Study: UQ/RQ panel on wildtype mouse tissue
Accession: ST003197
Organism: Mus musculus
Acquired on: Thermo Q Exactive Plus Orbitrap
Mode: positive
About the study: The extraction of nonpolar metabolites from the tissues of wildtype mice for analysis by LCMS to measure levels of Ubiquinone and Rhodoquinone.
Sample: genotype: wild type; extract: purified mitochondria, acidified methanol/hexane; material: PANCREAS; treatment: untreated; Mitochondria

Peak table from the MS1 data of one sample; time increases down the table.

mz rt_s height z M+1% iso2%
903.570 161 3.4e4 - - -
738.541 161 2.9e4 - - -
930.602 161 2.2e4 - - -
721.575 161 2.1e4 - - -
824.614 161 2.4e4 - - -
820.586 162 3.5e4 - - -
844.476 162 2.4e4 - - -
765.605 162 3.0e4 - - -
852.521 162 2.5e4 - - -
741.538 162 3.0e4 - - -
839.559 162 6.8e4 - - -
908.615 162 2.2e4 - - -
886.548 162 4.6e4 - - -
865.577 162 2.4e4 - - -
731.587 163 3.0e4 - - -
852.505 163 2.5e4 - - -
874.505 163 3.4e4 - - -
854.589 163 3.1e4 - - -
815.704 163 5.6e4 - - -
749.525 163 3.1e4 - - -
842.515 163 2.4e4 - - -
832.245 163 3.5e4 1 74 -
824.604 163 2.3e4 - - -
882.606 163 2.6e4 - - -
846.617 164 3.3e4 - - -
839.536 164 7.2e4 - - -
822.543 164 2.4e4 - - -
860.512 164 6.3e4 - - -
832.251 164 3.2e4 - - -
944.472 164 2.4e4 - - -
645.516 165 4.3e4 - - -
842.529 165 2.9e4 - - -
930.623 165 2.8e4 - - -
759.206 165 4.2e4 - - -
864.544 166 3.3e4 - - -
708.503 166 2.5e4 - - -
834.239 166 2.3e4 - - -
865.575 166 2.7e4 - - -
748.521 166 2.3e4 - - -
957.527 166 2.8e4 - - -
875.509 166 2.4e4 - - -
814.648 166 6.8e4 - - -
861.532 166 3.5e4 - - -
848.540 166 2.2e4 - - -
912.573 167 3.7e4 - - -
700.521 167 2.4e4 - - -
933.526 167 2.3e4 - - -
832.244 167 2.9e4 - - -
850.514 167 2.3e4 - - -
800.555 168 2.9e4 - - -
844.622 168 2.3e4 - - -
931.516 168 4.7e4 - - -
839.554 168 6.4e4 - - -
731.589 168 3.5e4 - - -
881.506 168 2.6e4 - - -
926.517 168 4.2e4 - - -
846.626 168 3.2e4 - - -
874.502 168 3.2e4 - - -
623.501 168 2.6e4 - - -
877.563 168 4.8e4 - - -
903.592 168 4.3e4 - - -
848.530 168 3.1e4 - - -
881.594 168 2.6e4 - - -
758.342 168 2.5e4 - - -
773.595 169 4.4e4 - - -
886.559 169 4.0e4 - - -
862.533 169 4.0e4 - - -
758.273 169 3.9e4 - - -
731.601 169 3.3e4 - - -
916.529 169 2.5e4 - - -
850.525 169 2.3e4 - - -
881.583 170 2.2e4 - - -
630.543 170 7.5e4 - - -
821.536 170 2.5e4 - - -
765.618 170 2.9e4 - - -
878.578 170 6.9e4 - - -
927.517 170 2.5e4 - - -
884.531 170 3.1e4 - - -
875.730 171 5.2e4 - - -
819.590 171 4.3e4 - - -
721.576 171 2.8e4 - - -
850.546 171 3.5e4 - - -
912.552 171 3.0e4 - - -
879.576 171 2.5e4 - - -
758.797 171 3.5e4 - - -
864.512 171 2.4e4 - - -
631.510 171 3.7e4 - - -
765.604 171 2.9e4 - - -
722.506 171 2.8e4 - - -
884.542 171 2.1e4 - - -
687.418 171 2.5e4 - - -
976.766 171 2.4e4 - - -
868.525 171 2.3e4 - - -
660.471 171 2.1e4 - - -
815.682 171 6.5e4 - - -
886.564 171 4.0e4 - - -
875.516 171 2.3e4 - - -
857.592 172 6.1e4 - - -
843.682 172 4.0e4 - - -
749.622 172 3.7e4 - - -
